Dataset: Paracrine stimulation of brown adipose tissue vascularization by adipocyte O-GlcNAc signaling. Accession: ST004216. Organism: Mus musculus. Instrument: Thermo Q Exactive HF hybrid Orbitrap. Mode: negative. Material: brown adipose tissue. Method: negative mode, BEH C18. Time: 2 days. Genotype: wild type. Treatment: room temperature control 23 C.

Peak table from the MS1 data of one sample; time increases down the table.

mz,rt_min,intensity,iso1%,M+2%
489.2078,7.72,1.2e4,-,-
377.2333,7.73,5.2e4,19,-
371.1896,7.74,2.3e4,-,-
297.0470,7.74,1.5e4,-,-
248.0798,7.76,3.2e4,29,-
581.2410,7.76,1.3e4,-,-
425.1029,7.77,3.9e4,31,-
277.1442,7.77,3.9e4,19,-
271.1912,7.77,2.8e4,-,-
174.9561,7.79,2.1e5,-,-
200.0120,7.81,4.9e4,-,-
202.0090,7.81,1.5e4,-,-
285.1258,7.81,1.5e4,-,-
514.2837,7.82,6.4e4,28,-
533.3113,7.82,3.7e4,33,-
550.3011,7.82,2.4e4,35,-
523.2825,7.82,1.3e4,-,-
339.1634,7.83,4.3e4,24,-
314.1794,7.83,1.4e4,-,-
174.9561,7.84,2.1e5,-,-
283.1912,7.84,1.6e4,-,-
129.9758,7.85,2.2e5,-,-
369.1740,7.85,4.7e4,22,-
355.2489,7.85,2.9e4,-,-
335.0511,7.85,1.6e4,-,-
353.2333,7.86,2.2e5,20,-
416.2289,7.86,2.0e4,-,-
249.9967,7.86,1.2e4,-,-
151.0262,7.87,1.2e4,-,-
285.1639,7.88,2.1e4,-,-
130.9923,7.88,1.8e4,-,-
239.1586,7.88,1.6e4,-,-
251.1650,7.88,1.5e4,-,-
390.2497,7.88,3.2e4,-,-
377.2332,7.88,2.2e4,-,-
325.2019,7.89,4.6e4,21,-
305.1757,7.89,3.1e4,-,-
380.2208,7.89,2.1e4,22,-
407.2398,7.89,2.1e4,-,-
339.2176,7.91,1.8e4,-,-
239.1651,7.91,1.5e4,-,-
391.2449,7.91,1.3e4,-,-
374.2547,7.92,2.6e4,22,-
364.2259,7.92,1.5e4,-,-
459.2022,7.94,1.9e5,26,-
353.2332,7.94,4.4e4,-,-
449.1734,7.94,3.5e4,-,-
277.1443,7.94,1.9e4,-,-
476.1924,7.94,1.2e4,-,-
371.2075,7.95,7.4e4,20,-
431.1710,7.95,1.4e4,-,-
301.1208,7.96,2.1e4,-,-
354.2286,7.96,2.0e4,-,-
355.2489,7.96,1.4e4,-,-
373.2423,7.96,1.4e4,-,-
174.9561,7.97,2.0e5,-,-
287.2225,7.97,3.4e4,-,-
327.2176,7.98,8.0e4,24,-
437.2905,7.98,1.8e4,-,-
395.2050,7.98,1.8e4,-,-
209.1182,7.98,1.7e4,-,-
443.1975,7.98,1.6e4,-,-
291.1963,7.98,1.6e4,-,-
299.0262,7.98,1.5e4,-,-
504.2961,7.98,1.3e4,-,-
309.2070,7.99,2.9e5,18,-
506.1926,7.99,2.1e4,-,-
344.1536,7.99,1.9e4,-,-
479.1740,7.99,1.8e4,-,-
447.1341,7.99,1.8e4,-,-
349.2020,7.99,1.2e4,-,-
489.2027,7.99,1.2e4,-,-
241.0721,8.00,3.9e4,31,-
277.1807,8.00,3.6e4,18,-
483.1512,8.00,2.5e4,23,-
379.2100,8.01,5.8e4,25,-
347.1994,8.01,2.9e4,-,-
447.1973,8.01,2.6e4,-,-
396.2003,8.01,2.1e4,-,-
374.2183,8.01,1.6e4,-,-
77.8070,8.01,1.5e4,-,-
369.1811,8.01,1.4e4,-,-
129.9758,8.02,2.0e5,-,-
356.2441,8.02,9.4e4,21,-
284.2229,8.03,2.1e5,15,-
371.1897,8.03,4.5e4,-,-
341.1791,8.04,1.1e5,20,-
281.1214,8.04,1.3e4,-,-
313.2382,8.06,3.8e4,23,-
249.1494,8.08,5.2e4,16,-
328.2128,8.08,4.6e4,-,-
389.2292,8.08,3.1e4,18,-
179.1078,8.08,2.8e4,-,-
372.2391,8.09,1.5e5,19,-
362.2102,8.09,6.0e4,17,28
243.1963,8.09,3.5e4,-,-
305.9430,8.09,2.0e4,-,-
358.2598,8.10,3.8e4,-,-
354.2285,8.11,1.4e5,18,-
344.1997,8.11,5.5e4,-,-
371.2186,8.11,3.7e4,-,-
346.1968,8.11,2.1e4,-,-
308.2230,8.12,6.7e4,25,-
155.1079,8.12,1.6e4,-,-
283.1523,8.13,8.2e4,-,-
335.2227,8.13,6.1e4,23,-
300.1427,8.13,5.0e4,-,-
337.1185,8.13,3.4e4,-,-
351.1400,8.13,2.3e4,-,-
354.1087,8.13,2.2e4,-,-
405.1060,8.13,1.5e4,-,-
323.2227,8.14,1.5e5,19,-
194.0822,8.14,3.4e4,-,-
223.1702,8.14,1.7e4,-,-
77.3032,8.14,1.2e4,-,-
395.2050,8.15,8.5e4,22,-
267.1963,8.15,3.5e4,-,-
412.1950,8.15,2.5e4,29,-
385.1762,8.15,1.8e4,-,-
431.1710,8.15,1.7e4,-,-
531.1793,8.15,1.4e4,-,-
171.1028,8.16,1.2e5,7,-
209.1182,8.16,1.0e5,13,-
291.1963,8.16,8.7e4,13,-
353.1791,8.16,8.1e4,19,-
335.1499,8.16,5.4e4,22,-
363.1943,8.16,5.2e4,21,26
137.0973,8.16,4.2e4,-,-
463.1922,8.16,3.1e4,22,-
476.1923,8.16,2.0e4,-,-
236.1054,8.16,1.8e4,-,-
167.1078,8.16,1.7e4,-,-
283.1912,8.16,1.7e4,-,-
365.1639,8.16,1.5e4,-,-
346.2154,8.18,5.4e4,21,27
249.1528,8.18,4.6e4,-,-
343.2125,8.18,4.0e4,-,-
373.2345,8.18,2.3e4,-,-
197.1183,8.18,2.3e4,-,-
223.1339,8.18,1.9e4,-,-
241.1807,8.19,1.2e5,15,-
195.1390,8.19,3.5e4,-,-
307.1525,8.20,2.4e5,15,-
324.1428,8.20,1.6e5,13,-
354.2285,8.20,1.1e5,18,-
344.1997,8.20,9.8e4,17,34
285.2069,8.20,8.8e4,15,-
375.1400,8.20,6.0e4,-,-
297.1236,8.20,3.8e4,-,-
371.2187,8.20,3.3e4,-,-
443.1273,8.20,2.4e4,-,-
328.2492,8.20,2.0e4,-,-
353.2332,8.20,1.7e4,-,-
345.1837,8.20,1.4e4,-,-
442.2920,8.20,1.4e4,-,-
445.1816,8.20,1.2e4,-,-
267.1136,8.21,4.5e4,17,-
377.1944,8.21,2.7e4,-,-
227.1652,8.21,1.9e4,-,-
287.2225,8.21,1.3e4,-,-
253.1807,8.22,1.0e5,16,-
284.1653,8.22,1.8e4,-,-
312.2260,8.23,9.5e4,-,-
379.2101,8.23,3.5e4,-,-
395.2438,8.23,2.7e4,-,-
447.1974,8.23,1.7e4,-,-
307.0774,8.25,1.7e4,-,-
517.3164,8.26,6.0e4,31,-
333.2071,8.26,2.5e4,-,-
534.3067,8.26,1.4e4,-,-
376.2163,8.26,1.3e4,-,-
497.1668,8.27,1.7e5,26,9
291.1599,8.27,4.4e4,23,-
213.1132,8.27,2.3e4,-,-
587.1368,8.27,1.7e4,-,-
325.2383,8.27,1.6e4,-,-
381.2258,8.28,1.5e5,21,-
349.2151,8.28,6.6e4,16,29
519.1485,8.28,6.1e4,32,10
449.2129,8.28,5.2e4,26,-
398.2159,8.28,4.9e4,20,-
308.2230,8.28,4.7e4,18,-
243.1963,8.28,4.7e4,15,-
371.1969,8.28,2.9e4,-,-
78.3110,8.28,2.7e4,-,-
376.2340,8.28,2.6e4,-,-
517.1999,8.28,2.1e4,35,-
360.2754,8.28,2.0e4,-,-
470.9935,8.28,1.4e4,-,-
267.1963,8.28,1.4e5,17,-
249.0777,8.28,2.5e4,-,-
371.2187,8.28,2.3e4,-,-
443.1134,8.29,4.1e4,29,-
433.0846,8.29,3.1e4,25,30
460.1035,8.29,2.9e4,34,-
257.1756,8.29,1.2e4,-,-
277.1443,8.30,1.2e5,15,-
362.1220,8.30,1.6e4,-,-
250.1811,8.30,1.3e4,-,-
407.2802,8.31,2.9e4,-,-
353.2333,8.32,2.2e4,-,-
558.2841,8.32,1.7e4,-,-
351.2176,8.33,2.0e4,-,-
319.1913,8.34,6.3e4,20,-
291.1963,8.34,3.5e4,-,-
335.2227,8.34,2.8e4,24,-
385.2053,8.34,1.8e4,-,-
355.1948,8.35,1.7e5,18,-
289.0867,8.35,5.2e4,21,-
309.1528,8.35,3.6e4,-,-
347.1840,8.35,1.9e4,-,-
274.1843,8.35,1.5e4,-,-
423.1821,8.35,1.3e4,-,-
279.1963,8.36,2.2e5,16,-
209.1182,8.36,1.9e4,-,-
457.1430,8.36,1.8e4,-,-
265.1806,8.36,1.4e4,-,-
338.1584,8.37,2.4e5,15,-
321.1682,8.37,1.8e5,14,-
249.1494,8.37,1.3e5,16,-
311.1393,8.37,3.5e4,-,-
389.1557,8.37,3.2e4,-,-
375.0211,8.37,2.1e4,-,-
499.2842,8.37,1.3e4,-,-
374.2547,8.37,1.2e4,-,-
449.1735,8.38,6.7e4,25,25
459.2022,8.38,6.1e4,29,-
381.2258,8.38,5.4e4,-,-
349.2151,8.38,3.1e4,-,-
208.0978,8.38,2.5e4,-,-
449.2130,8.38,2.4e4,-,-
356.2441,8.39,4.5e4,-,-
358.2598,8.39,4.2e4,-,-
289.1476,8.39,2.4e4,-,-
298.1844,8.40,1.9e4,-,-
177.1649,8.40,1.7e4,-,-
385.2231,8.41,9.2e4,25,-
310.2103,8.41,2.9e4,-,-
498.2890,8.41,2.0e4,-,-
453.2105,8.41,1.3e4,-,-
431.1839,8.42,2.8e4,-,-
421.1551,8.42,1.9e4,-,-
344.1998,8.43,9.7e4,17,33
308.2230,8.43,7.2e4,19,-
354.2285,8.43,6.1e4,22,-
371.2187,8.43,5.6e4,18,-
514.2004,8.43,1.2e4,-,-
110.9758,8.44,2.6e5,-,-
165.9791,8.44,2.1e5,9,9
102.9568,8.44,1.6e5,-,-
295.1371,8.44,1.2e5,13,-
180.9731,8.44,1.1e5,-,-
288.9527,8.44,9.9e4,-,-
378.2261,8.44,9.6e4,-,-
220.9654,8.44,8.8e4,-,-
346.2154,8.44,7.8e4,20,32
130.9443,8.44,5.8e4,-,-
356.9403,8.44,5.8e4,-,-
104.9539,8.44,5.4e4,-,-
260.9578,8.44,5.0e4,-,-
328.9454,8.44,4.9e4,-,-
395.2163,8.44,3.8e4,-,-
373.2343,8.44,3.4e4,-,-
337.2383,8.44,3.4e4,-,-
152.9782,8.44,3.0e4,-,-
446.2134,8.44,2.9e4,-,-
424.9276,8.44,2.7e4,-,-
348.2310,8.44,2.5e4,-,-
206.9702,8.44,2.3e4,-,-
232.9865,8.44,2.3e4,-,-
396.9328,8.44,2.2e4,-,-
99.0064,8.44,2.1e4,-,-
215.0327,8.44,2.0e4,-,-
368.1974,8.44,1.9e4,-,-
254.9167,8.44,1.8e4,-,-
77.5610,8.44,1.8e4,-,-
115.0208,8.44,1.8e4,-,-
362.9405,8.44,1.5e4,-,-
138.9876,8.44,1.4e4,-,-
180.0336,8.44,1.3e4,-,-
192.9706,8.44,1.3e4,-,-
300.9740,8.44,1.3e4,-,-
368.9379,8.44,1.3e4,-,-
142.9963,8.44,1.3e4,-,-
411.1579,8.44,1.2e4,-,-
153.0033,8.44,1.2e4,-,-
115.9207,8.45,1.4e5,-,-
265.1806,8.45,9.0e4,-,-
331.1526,8.45,7.1e4,-,-
226.9659,8.45,3.1e4,-,-
210.9367,8.45,2.2e4,-,-
300.9503,8.45,1.5e4,-,-
265.1476,8.45,1.4e4,-,-
280.9209,8.45,1.2e4,-,-
348.1428,8.46,1.2e5,20,-
255.1964,8.46,3.6e4,-,-
94.9251,8.46,2.7e4,-,-
115.9966,8.46,1.8e4,-,-
463.1096,8.46,1.8e4,-,-
318.9165,8.46,1.7e4,-,-
439.3538,8.46,1.2e4,-,-
361.2383,8.47,2.0e5,21,-
92.9280,8.47,4.0e4,-,-
305.1756,8.47,2.4e4,20,-
255.0876,8.47,2.0e4,34,-
465.2254,8.47,2.0e4,-,-
511.1823,8.47,1.3e4,-,-
433.0264,8.47,1.1e4,-,-
269.2119,8.48,2.7e5,15,-
337.1994,8.48,1.5e4,-,-
241.1808,8.50,3.1e5,14,-
309.1680,8.50,2.8e4,-,-
326.1584,8.50,2.1e4,-,-
256.1916,8.51,4.9e4,-,-
197.9632,8.51,3.2e4,-,-
360.2755,8.52,2.0e5,19,-
350.2467,8.52,8.8e4,18,32
307.1913,8.52,4.1e4,16,-
377.2656,8.52,3.7e4,-,-
424.2467,8.53,5.2e4,24,-
313.0783,8.53,4.4e4,-,-
170.9443,8.53,2.4e4,-,-
320.1900,8.53,2.3e4,-,-
520.2673,8.53,1.8e4,-,-
277.1807,8.54,3.1e4,-,-
91.0221,8.54,1.4e4,-,-
373.9305,8.54,1.3e4,-,-
287.0711,8.54,1.2e4,-,-
315.2540,8.55,5.2e4,16,-
195.9533,8.55,1.5e4,-,-
333.9380,8.55,1.3e4,-,-
159.9864,8.55,1.3e4,-,-
414.8989,8.55,1.2e4,-,-
283.1371,8.56,1.4e5,14,-
243.1963,8.56,1.0e5,16,-
229.1807,8.56,3.4e4,-,-
351.1247,8.56,1.8e4,-,-
309.2070,8.57,7.6e4,19,-
336.2310,8.57,2.2e4,-,-
314.2335,8.57,1.6e4,-,-
429.1868,8.57,1.4e4,-,-
240.9286,8.57,1.3e4,-,-
299.2226,8.57,1.3e4,-,-
346.2598,8.57,1.2e4,-,-
459.2022,8.58,9.1e4,30,-
449.1734,8.58,6.8e4,25,35
270.2072,8.58,6.8e4,15,-
291.1963,8.58,6.2e4,22,-
361.1995,8.58,3.4e4,22,-
285.2069,8.58,2.2e4,-,-
359.2226,8.58,1.2e4,-,-
341.1003,8.59,5.2e4,14,-
281.2120,8.59,4.1e4,-,-
335.2227,8.60,9.5e4,20,-
363.2151,8.60,5.2e4,-,-
333.2046,8.60,3.6e4,-,-
308.2230,8.60,2.5e4,-,-
354.2286,8.60,2.0e4,-,-
483.3112,8.60,1.9e4,-,-
344.1997,8.60,1.7e4,-,-
371.2188,8.60,1.6e4,-,-
401.1921,8.60,1.2e4,-,-
431.2026,8.61,2.3e4,-,-
465.2259,8.61,2.0e4,-,-
309.1682,8.63,2.0e5,13,-
326.1584,8.63,1.5e5,18,-
377.1556,8.63,4.0e4,-,-
299.1393,8.63,2.8e4,-,-
445.1429,8.63,2.4e4,-,-
360.2562,8.63,2.1e4,-,-
350.2278,8.63,1.4e4,-,-
360.2311,8.63,1.2e4,-,-
221.1546,8.64,4.2e4,-,-
580.3259,8.64,2.5e4,27,-
346.9115,8.64,2.3e4,-,-
306.2203,8.64,1.5e4,-,-
338.2337,8.64,1.3e4,-,-
265.9504,8.64,1.3e4,-,-
129.9758,8.65,2.0e5,-,-
177.1649,8.65,6.3e4,-,-
247.1701,8.66,8.1e4,14,-
356.2442,8.66,4.9e4,23,-
346.2154,8.66,2.6e4,-,-
250.9290,8.66,1.5e4,-,-
254.9885,8.66,1.5e4,-,-
358.2598,8.67,8.1e4,22,-
348.2310,8.67,4.5e4,-,-
306.9189,8.67,2.8e4,-,-
197.1547,8.67,2.0e4,-,-
492.2727,8.67,1.9e4,-,-
508.2675,8.67,1.7e4,-,-
377.2656,8.68,3.9e4,-,-
387.2864,8.68,2.5e4,-,-
339.2540,8.68,1.4e4,-,-
360.2755,8.69,2.2e5,21,-
324.2179,8.69,1.1e5,18,-
350.2467,8.69,1.0e5,17,30
370.2234,8.69,5.1e4,-,-
360.1947,8.69,4.9e4,-,-
257.2120,8.69,2.8e4,-,-
